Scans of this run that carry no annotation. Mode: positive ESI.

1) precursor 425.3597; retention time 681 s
mz,intensity
130.999,26
140.000,30
153.017,14
154.994,16
156.979,20
163.011,14
169.003,20
170.994,32
174.020,14
174.992,33
181.051,21
184.985,21
186.988,15
191.021,14
199.026,14
203.022,15
213.044,16
225.042,19
308.124,15
341.191,26
343.192,15
425.359,100

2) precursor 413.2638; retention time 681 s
mz,intensity
101.073,65
111.090,41
119.086,78
135.084,54
144.046,50
146.911,42
149.007,40
158.976,41
160.995,44
161.028,59
189.013,43
190.038,45
246.050,47
303.207,42
305.089,42
328.229,41
343.220,48
345.255,40
346.960,47
366.111,44
396.208,41
413.259,100

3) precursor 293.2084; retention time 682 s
mz,intensity
97.063,9
98.968,9
100.955,9
112.931,7
115.964,100
116.970,7
117.960,97
119.954,9
121.096,8
123.079,8
126.967,12
133.978,14
135.972,9
158.972,8
161.071,9
167.038,8
211.946,14
211.969,9
213.937,8
226.865,7
229.957,18
247.965,8

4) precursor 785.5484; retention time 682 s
mz,intensity
67.991,11
135.084,11
158.966,13
173.157,11
189.148,10
198.056,8
233.138,8
264.082,10
289.234,9
299.123,9
331.109,9
379.187,9
401.061,9
404.192,9
406.322,8
417.374,10
421.232,8
437.188,10
487.318,9
619.459,8
622.416,9
785.546,100

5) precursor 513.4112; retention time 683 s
mz,intensity
102.097,7
139.000,7
150.069,8
170.989,6
175.113,7
191.104,6
256.260,11
256.791,6
257.268,11
270.923,6
281.203,6
283.266,8
287.073,6
316.794,6
325.211,7
327.235,8
343.218,10
344.240,6
376.220,6
376.949,7
439.849,7
513.412,100

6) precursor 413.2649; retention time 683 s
mz,intensity
99.963,28
107.102,34
116.072,33
132.102,29
134.972,29
138.153,33
146.993,36
155.023,27
171.994,31
175.076,29
213.038,44
253.163,28
279.097,27
293.920,28
297.091,27
299.191,32
303.245,38
311.185,31
315.149,28
327.225,38
343.223,38
413.269,100

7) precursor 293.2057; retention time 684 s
mz,intensity
55.081,8
80.012,7
97.950,9
102.077,7
115.965,100
116.968,9
117.959,92
118.970,13
119.954,39
130.984,8
131.060,8
133.972,14
135.970,8
149.128,8
163.011,9
167.985,8
211.947,21
229.951,16
247.967,9
248.247,9
249.971,8
291.224,8

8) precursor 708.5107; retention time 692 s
mz,intensity
177.110,9
292.739,8
373.241,10
389.950,9
437.202,9
439.208,22
440.210,10
495.264,100
496.269,43
496.532,8
551.329,85
552.332,33
553.332,12
606.766,8
607.388,69
608.394,38
609.401,11
610.417,8
663.452,73
664.458,37
665.448,10
705.477,10

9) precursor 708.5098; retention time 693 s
mz,intensity
121.063,5
211.165,5
247.209,7
315.188,5
383.147,5
439.203,19
495.265,76
496.270,22
496.357,5
497.273,7
551.327,100
552.328,42
553.328,6
607.390,70
608.392,36
609.398,9
610.414,6
663.455,71
664.456,27
665.451,12
705.479,8
708.512,5

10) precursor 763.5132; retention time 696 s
mz,intensity
101.072,100
226.940,12
240.131,11
247.102,12
249.075,10
252.187,12
315.189,10
336.243,12
342.214,11
347.241,11
365.134,11
371.229,11
375.230,10
380.012,10
401.165,10
403.266,11
415.176,10
433.097,11
463.162,12
717.518,12
760.855,11
763.521,11

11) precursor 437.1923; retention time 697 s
mz,intensity
139.986,14
157.102,12
161.995,13
170.996,19
173.021,12
187.025,12
198.997,13
205.040,13
213.047,11
247.149,13
255.172,12
267.107,30
299.126,11
315.167,12
327.228,11
329.188,12
333.174,17
334.187,17
389.275,11
421.090,11
435.172,12
437.194,100

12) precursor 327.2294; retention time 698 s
mz,intensity
48.928,7
101.965,5
115.964,5
116.971,10
117.959,9
148.993,6
157.015,6
186.995,6
202.029,5
204.867,9
210.884,10
215.892,16
217.881,10
218.888,6
220.868,8
222.860,9
227.023,6
233.903,13
235.893,14
243.884,12
325.212,16
327.228,100

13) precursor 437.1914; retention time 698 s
mz,intensity
98.065,16
115.965,13
117.978,12
152.998,15
159.004,12
172.991,12
173.010,12
174.020,16
174.989,25
176.066,12
184.991,12
239.147,12
267.110,27
285.137,13
285.167,12
303.124,13
303.178,15
307.337,16
325.164,14
327.200,15
335.104,12
437.193,100

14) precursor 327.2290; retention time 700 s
mz,intensity
93.096,5
101.009,6
115.964,5
133.003,6
133.973,7
158.965,7
166.087,5
215.890,17
216.888,6
217.887,9
220.869,10
230.890,6
233.900,13
236.898,7
243.882,13
244.886,6
245.884,9
247.024,5
255.217,6
261.893,9
263.898,6
327.228,100

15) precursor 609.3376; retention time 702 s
mz,intensity
194.098,11
207.032,9
217.069,10
232.038,14
239.143,10
253.021,8
258.009,8
273.086,8
285.144,8
321.238,15
327.229,12
337.086,9
341.197,9
343.219,9
350.922,10
355.075,10
373.229,10
436.313,9
551.951,9
606.443,10
607.353,14
609.339,100

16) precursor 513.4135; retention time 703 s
mz,intensity
106.070,10
114.089,9
145.026,8
169.201,8
190.079,9
218.081,9
233.075,9
241.073,8
245.088,9
256.180,9
256.269,14
257.267,9
269.090,9
283.262,9
284.181,8
287.171,10
301.215,9
315.189,8
343.225,9
378.433,8
474.581,9
513.410,100

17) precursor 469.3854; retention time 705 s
mz,intensity
107.970,8
130.156,7
140.070,8
143.003,8
156.992,8
158.966,11
166.025,7
189.007,12
189.028,8
191.007,9
199.025,7
201.020,9
208.175,7
235.061,8
255.071,7
263.156,8
287.168,10
287.194,7
337.149,7
355.273,7
441.047,8
469.385,100

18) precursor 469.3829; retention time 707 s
mz,intensity
90.974,7
131.981,8
140.071,15
153.024,7
170.995,12
173.002,9
173.020,8
179.004,9
181.049,7
193.050,9
201.018,7
229.062,9
278.089,7
284.064,8
287.154,11
288.237,9
309.078,7
317.115,8
355.150,8
400.278,7
450.085,8
469.384,100

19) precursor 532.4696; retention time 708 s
mz,intensity
85.066,10
121.063,9
157.184,8
181.119,10
197.006,7
209.105,8
248.163,9
273.116,7
279.074,8
292.237,8
343.218,13
373.220,7
391.243,7
396.220,8
425.212,8
428.152,8
439.400,7
490.245,7
491.307,7
529.413,11
530.361,11
532.470,100

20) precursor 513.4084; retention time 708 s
mz,intensity
146.913,7
158.975,8
184.146,8
210.132,8
233.072,9
246.107,8
254.300,9
256.266,13
257.268,21
283.262,15
284.027,8
285.147,8
300.207,7
305.249,9
325.211,8
327.078,7
341.120,12
343.223,12
470.390,8
483.194,8
511.266,8
513.412,100

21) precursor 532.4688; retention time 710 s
mz,intensity
137.108,11
158.961,11
217.087,10
229.156,11
262.969,7
271.116,11
276.228,11
283.080,8
296.064,7
311.203,8
327.228,10
339.122,7
340.034,8
341.234,8
343.222,14
368.088,8
395.228,7
397.226,7
397.353,8
399.869,8
431.205,9
532.469,100

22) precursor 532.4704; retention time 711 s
mz,intensity
57.938,10
160.161,8
187.112,9
189.094,9
193.117,8
196.094,9
212.789,8
246.094,8
247.096,8
256.995,8
266.180,9
311.182,9
343.218,13
349.237,8
357.206,8
361.800,8
387.219,8
395.263,9
408.794,8
485.272,8
529.393,8
532.471,100

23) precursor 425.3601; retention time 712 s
mz,intensity
116.970,9
158.994,12
163.080,10
170.998,19
171.017,21
172.989,13
173.008,19
173.028,11
174.996,12
184.988,24
185.023,18
186.004,10
186.993,12
187.026,10
189.007,16
201.020,12
201.037,13
287.168,10
359.204,18
423.187,12
423.278,13
425.361,100

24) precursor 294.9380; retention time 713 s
mz,intensity
98.962,10
115.965,100
116.971,16
117.939,9
117.961,94
118.962,15
119.956,26
133.971,19
145.100,9
145.966,10
147.959,10
149.095,9
158.969,23
169.988,9
211.105,11
211.947,12
213.949,14
229.962,16
231.950,10
233.202,10
242.113,9
247.971,26

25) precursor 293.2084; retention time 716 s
mz,intensity
110.106,12
114.128,10
115.897,9
115.964,60
116.969,9
117.959,100
119.955,15
126.958,11
133.072,10
154.977,9
165.125,9
175.071,10
195.967,10
203.178,11
207.006,9
211.945,16
213.943,10
229.952,32
251.109,9
262.267,9
291.215,9
291.262,12

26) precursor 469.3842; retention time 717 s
mz,intensity
107.088,6
147.075,6
164.992,9
168.047,8
211.030,7
219.101,8
234.875,7
238.124,6
257.075,7
265.091,9
268.094,8
275.100,6
282.054,6
297.129,6
301.176,9
340.196,6
355.138,6
375.246,6
401.138,12
403.123,6
466.484,6
469.385,100

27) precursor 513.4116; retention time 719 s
mz,intensity
149.121,7
176.037,7
205.049,7
232.138,7
256.259,18
257.267,14
268.937,6
283.262,18
284.269,22
299.154,7
301.900,7
327.225,7
347.015,7
375.242,6
381.129,6
381.801,6
391.140,7
400.167,7
420.238,7
444.146,8
494.488,7
513.411,100

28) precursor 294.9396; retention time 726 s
mz,intensity
76.936,18
92.889,10
112.111,11
115.963,97
116.969,12
117.960,100
119.955,39
125.957,11
133.975,18
137.122,10
141.983,10
157.993,12
188.021,15
189.966,12
209.013,10
211.944,16
213.939,11
229.955,42
233.081,11
237.162,10
261.714,10
282.144,17

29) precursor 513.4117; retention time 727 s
mz,intensity
90.064,8
101.073,7
106.946,7
130.162,7
170.880,7
175.024,7
184.902,8
204.088,7
207.055,9
252.089,8
256.266,9
258.265,7
271.063,7
283.265,13
298.185,7
299.205,8
313.247,9
327.227,7
343.223,10
432.808,7
504.587,7
513.412,100

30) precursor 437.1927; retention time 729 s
mz,intensity
88.077,10
90.983,12
115.079,13
168.024,9
170.995,9
172.990,12
185.982,9
187.013,18
192.904,11
195.072,9
199.000,9
200.996,9
211.139,9
215.260,9
251.137,9
325.212,14
347.219,9
369.240,9
395.208,10
419.293,11
435.339,15
437.192,100

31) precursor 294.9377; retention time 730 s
mz,intensity
115.964,77
117.960,100
118.965,11
119.955,38
123.115,7
125.963,11
133.977,16
140.148,9
158.964,8
171.112,9
194.115,8
196.081,8
211.944,27
212.945,9
214.948,8
229.956,13
237.139,14
239.177,10
252.228,8
252.974,8
254.295,8
269.188,9

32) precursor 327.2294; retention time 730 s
mz,intensity
100.967,7
115.962,9
116.973,9
147.024,6
192.873,24
203.884,9
210.881,10
212.878,9
215.891,16
217.888,13
220.869,8
222.860,14
230.873,15
233.901,21
236.125,6
236.892,9
243.882,8
256.896,10
257.906,7
263.892,15
325.213,41
327.226,100

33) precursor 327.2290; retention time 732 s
mz,intensity
115.053,7
133.107,7
176.880,7
192.876,9
194.872,11
202.867,9
206.880,7
210.882,15
213.883,8
215.065,10
215.892,21
216.887,7
217.881,7
220.874,12
230.886,8
233.897,17
238.879,11
240.874,8
261.896,7
263.889,8
325.209,18
327.229,100

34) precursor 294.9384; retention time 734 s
mz,intensity
115.964,94
116.969,31
117.961,100
118.967,9
119.957,19
133.974,16
135.975,8
137.076,10
137.966,8
139.988,9
153.072,11
157.985,9
183.012,8
183.198,10
211.949,21
213.026,8
213.940,10
229.956,9
231.953,22
254.285,8
293.162,9
293.205,8

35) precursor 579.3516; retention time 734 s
mz,intensity
177.052,14
229.154,12
265.124,15
270.318,11
271.037,13
291.089,11
299.195,10
301.136,12
323.207,12
327.235,13
328.242,12
340.030,11
343.223,12
353.275,11
358.966,12
373.234,16
392.683,12
413.133,12
459.052,13
475.305,12
537.376,12
579.345,100

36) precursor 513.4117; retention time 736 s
mz,intensity
158.055,8
168.986,8
188.035,7
206.109,7
213.006,7
222.029,7
239.147,7
256.266,22
261.016,7
274.270,7
283.259,18
284.268,7
306.299,8
319.228,7
321.309,7
328.301,10
331.924,7
343.219,25
355.258,7
409.095,8
473.170,7
513.412,100

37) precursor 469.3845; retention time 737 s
mz,intensity
97.081,6
140.072,10
162.996,6
167.990,5
169.079,5
174.013,6
177.036,6
181.007,6
181.049,5
202.029,6
203.022,5
221.032,5
250.221,5
260.140,5
275.932,6
281.043,5
291.217,6
355.080,6
379.254,6
382.224,5
401.131,5
469.385,100

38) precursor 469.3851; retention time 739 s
mz,intensity
122.109,8
140.065,5
157.025,6
170.992,5
174.997,6
201.052,5
208.975,8
209.076,6
217.058,6
235.102,7
300.126,5
301.212,7
327.222,6
328.993,7
331.743,6
336.251,5
343.231,6
385.309,7
421.886,5
426.804,6
466.528,10
469.387,100

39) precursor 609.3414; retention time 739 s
mz,intensity
181.946,12
184.103,11
233.120,11
253.088,14
265.082,12
279.200,9
282.084,9
286.828,11
308.146,9
323.221,18
327.898,9
328.233,14
329.247,14
337.104,12
339.140,9
347.141,10
354.983,10
361.168,9
404.325,12
519.764,12
561.397,10
609.346,100

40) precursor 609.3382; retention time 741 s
mz,intensity
162.013,10
186.061,14
193.125,12
204.054,11
213.134,10
224.989,12
233.077,12
233.111,10
237.094,12
295.162,10
305.131,9
325.096,10
327.230,14
374.311,11
379.029,11
438.202,10
441.230,11
473.166,10
546.482,10
562.405,10
607.324,17
609.336,100

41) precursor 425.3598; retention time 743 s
mz,intensity
116.980,11
117.956,11
142.997,13
155.009,11
158.997,9
160.073,11
167.015,12
173.013,18
174.993,10
179.036,10
185.011,32
187.093,10
189.003,23
191.004,17
199.005,13
201.018,10
227.063,10
263.124,9
275.011,10
321.241,10
355.131,11
425.359,100

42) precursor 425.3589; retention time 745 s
mz,intensity
116.977,11
117.956,14
132.997,11
142.977,12
145.014,11
162.990,14
169.012,14
172.991,17
174.990,15
177.007,17
185.009,14
186.981,18
187.052,11
189.007,28
201.006,12
201.026,14
257.102,11
339.873,11
342.200,11
377.242,11
422.245,14
425.359,100

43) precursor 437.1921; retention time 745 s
mz,intensity
107.014,13
132.097,11
143.084,11
155.016,11
156.985,12
158.995,12
172.994,11
174.987,12
186.996,20
193.014,12
212.073,11
269.084,13
271.127,12
297.153,12
325.204,13
327.228,17
331.176,26
353.283,14
359.143,12
396.046,12
435.320,24
437.189,100

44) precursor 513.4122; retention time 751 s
mz,intensity
145.050,10
164.049,12
187.123,11
190.896,9
203.109,10
256.268,29
265.049,9
283.266,22
284.270,12
299.195,11
301.918,9
306.974,10
309.137,9
343.222,13
345.085,12
357.033,9
380.288,10
399.118,14
408.838,9
446.178,9
510.233,9
513.408,100

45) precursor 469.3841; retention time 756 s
mz,intensity
114.983,7
141.020,7
166.094,7
170.998,10
172.963,9
176.982,6
179.041,8
181.009,6
184.986,12
191.108,9
222.954,7
234.117,8
287.137,7
293.110,8
301.209,10
315.186,6
327.240,8
339.184,8
350.274,8
424.884,7
467.531,10
469.385,100

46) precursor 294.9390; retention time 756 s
mz,intensity
61.062,16
76.935,12
104.004,9
115.965,89
116.971,9
117.961,100
117.986,9
118.962,9
119.956,29
124.970,9
133.974,10
135.969,14
145.973,9
158.964,9
161.093,9
162.048,9
211.948,16
213.948,9
229.953,17
231.951,22
237.122,9
248.169,9

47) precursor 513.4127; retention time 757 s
mz,intensity
64.071,5
145.047,6
161.088,6
162.016,6
209.036,5
228.232,7
256.263,18
257.268,6
258.278,5
283.266,12
284.272,8
289.121,6
315.104,7
343.072,5
343.219,10
363.791,6
377.266,6
382.191,6
424.790,5
443.170,7
510.408,5
513.410,100

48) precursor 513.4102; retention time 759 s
mz,intensity
68.953,7
90.977,6
162.054,6
174.018,9
176.059,9
211.040,7
216.005,7
239.039,8
256.266,24
259.080,7
262.155,7
274.287,6
283.266,16
327.231,6
333.323,7
338.350,8
343.228,11
375.235,7
429.033,8
443.145,6
464.100,8
513.414,100

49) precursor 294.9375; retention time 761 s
mz,intensity
90.004,10
106.066,12
107.916,9
113.981,9
115.964,100
117.959,70
118.964,9
119.956,45
123.082,10
135.968,11
176.141,11
191.097,9
211.090,11
211.940,11
213.944,14
229.952,14
231.954,17
249.176,9
254.170,11
254.269,9
254.319,9
279.184,9

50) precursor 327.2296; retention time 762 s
mz,intensity
86.096,5
90.974,5
115.965,6
120.965,5
141.049,5
158.999,5
188.081,5
192.868,6
202.856,5
210.888,12
215.889,13
217.889,7
220.869,8
230.866,8
232.864,7
233.900,9
243.885,8
244.886,5
245.878,7
251.908,7
325.215,9
327.231,100

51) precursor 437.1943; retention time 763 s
mz,intensity
115.968,11
137.136,13
145.014,11
146.870,11
156.998,14
157.020,10
187.090,10
214.258,14
223.225,13
256.002,10
267.119,16
269.081,12
286.118,11
327.244,10
333.959,12
347.194,10
351.257,11
371.181,11
371.213,13
419.196,12
435.180,12
437.195,100

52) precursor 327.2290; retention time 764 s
mz,intensity
98.966,5
115.964,13
117.960,13
118.966,15
126.969,6
163.914,6
192.873,11
215.889,12
217.884,11
220.871,7
222.869,9
228.897,12
230.871,8
231.863,5
233.900,22
235.898,11
240.874,7
242.869,6
245.880,8
261.892,9
325.213,19
327.228,100

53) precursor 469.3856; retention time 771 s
mz,intensity
90.985,9
132.992,13
158.984,10
175.009,10
175.084,8
179.139,9
189.006,10
195.135,8
205.163,8
206.083,8
225.087,8
225.914,11
244.068,10
252.964,9
255.245,10
280.108,10
309.186,8
356.117,8
375.258,9
395.140,9
467.251,8
469.385,100

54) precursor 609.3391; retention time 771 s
mz,intensity
104.006,9
107.966,8
139.984,11
177.054,10
188.024,8
205.188,9
210.060,9
211.194,8
233.078,8
281.109,8
287.198,9
289.186,10
315.058,8
321.246,8
333.094,9
354.985,8
373.234,14
397.067,8
446.112,9
471.240,9
607.508,8
609.339,100

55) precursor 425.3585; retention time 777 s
mz,intensity
130.002,10
135.114,10
143.006,10
157.013,9
167.040,9
169.029,10
169.058,11
170.997,9
174.990,20
179.038,9
183.050,10
186.981,10
187.980,10
189.012,12
227.048,10
237.045,9
245.050,9
284.091,9
295.145,9
313.205,10
343.198,13
425.357,100

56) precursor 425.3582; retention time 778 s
mz,intensity
115.965,11
116.984,6
117.991,9
126.965,8
142.005,6
148.123,6
158.968,6
164.117,6
170.998,11
179.049,6
184.989,7
185.010,7
187.003,7
187.032,6
203.175,6
240.954,6
270.092,6
341.193,6
357.194,6
359.183,8
423.348,9
425.361,100

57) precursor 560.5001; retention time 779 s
mz,intensity
98.061,9
142.054,10
194.991,13
233.075,12
252.879,9
263.182,8
316.202,10
327.226,12
331.023,11
343.224,13
352.267,8
371.224,8
377.077,11
381.980,11
391.211,11
401.827,10
433.073,9
490.945,8
535.139,8
557.432,26
558.439,11
560.505,100

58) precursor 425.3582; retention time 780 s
mz,intensity
90.977,15
116.971,9
141.013,9
145.016,8
164.988,13
167.106,9
169.031,10
170.991,16
173.009,17
175.005,9
179.030,8
185.006,16
187.009,17
213.078,10
246.075,8
263.120,8
265.327,8
312.329,10
339.180,10
377.270,8
423.009,10
425.359,100

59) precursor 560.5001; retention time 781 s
mz,intensity
146.911,11
187.963,10
215.044,12
232.098,12
247.130,12
253.147,13
270.952,12
321.241,11
327.224,14
339.162,11
344.221,9
357.205,9
358.152,12
373.235,13
395.240,11
419.382,10
435.317,10
495.834,11
505.966,12
557.436,19
558.442,43
560.505,100

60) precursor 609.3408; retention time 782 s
mz,intensity
90.977,10
158.964,9
166.089,8
170.966,9
193.102,9
194.087,7
231.067,9
262.080,8
284.271,9
293.205,8
296.136,9
300.028,8
319.167,7
327.226,8
346.889,7
351.268,11
355.213,9
495.226,7
525.949,8
544.328,9
563.305,7
609.338,100

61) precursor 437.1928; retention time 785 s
mz,intensity
95.088,12
109.069,10
146.028,11
172.970,11
174.010,10
181.048,14
188.032,10
201.007,15
227.096,14
231.058,11
239.140,12
260.111,10
267.108,14
300.069,11
303.124,13
313.176,11
326.223,10
333.189,11
349.311,10
373.188,11
435.329,19
437.192,100

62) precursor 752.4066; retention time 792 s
mz,intensity
176.069,6
177.054,5
187.106,5
209.116,5
241.047,5
251.960,5
267.105,6
352.988,7
373.231,7
623.572,5
640.920,5
693.356,8
707.908,6
709.379,100
709.503,10
709.803,6
710.381,60
711.381,54
712.385,45
713.388,14
714.683,5
735.219,5

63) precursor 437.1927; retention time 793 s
mz,intensity
116.982,10
133.019,10
155.009,10
158.964,11
163.154,12
174.015,12
184.981,10
229.080,10
235.155,10
241.075,10
270.308,10
301.176,10
301.214,17
325.207,10
327.223,13
367.276,11
373.227,10
386.222,10
434.319,11
435.328,21
435.371,11
437.192,100

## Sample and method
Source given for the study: environmental samples
Mass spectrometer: maXis
Study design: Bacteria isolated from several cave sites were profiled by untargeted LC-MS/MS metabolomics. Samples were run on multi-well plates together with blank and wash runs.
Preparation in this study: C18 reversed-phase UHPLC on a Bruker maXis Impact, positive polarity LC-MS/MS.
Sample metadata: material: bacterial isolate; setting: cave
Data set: Cave Bacteria Metabolic Profiling
Accession: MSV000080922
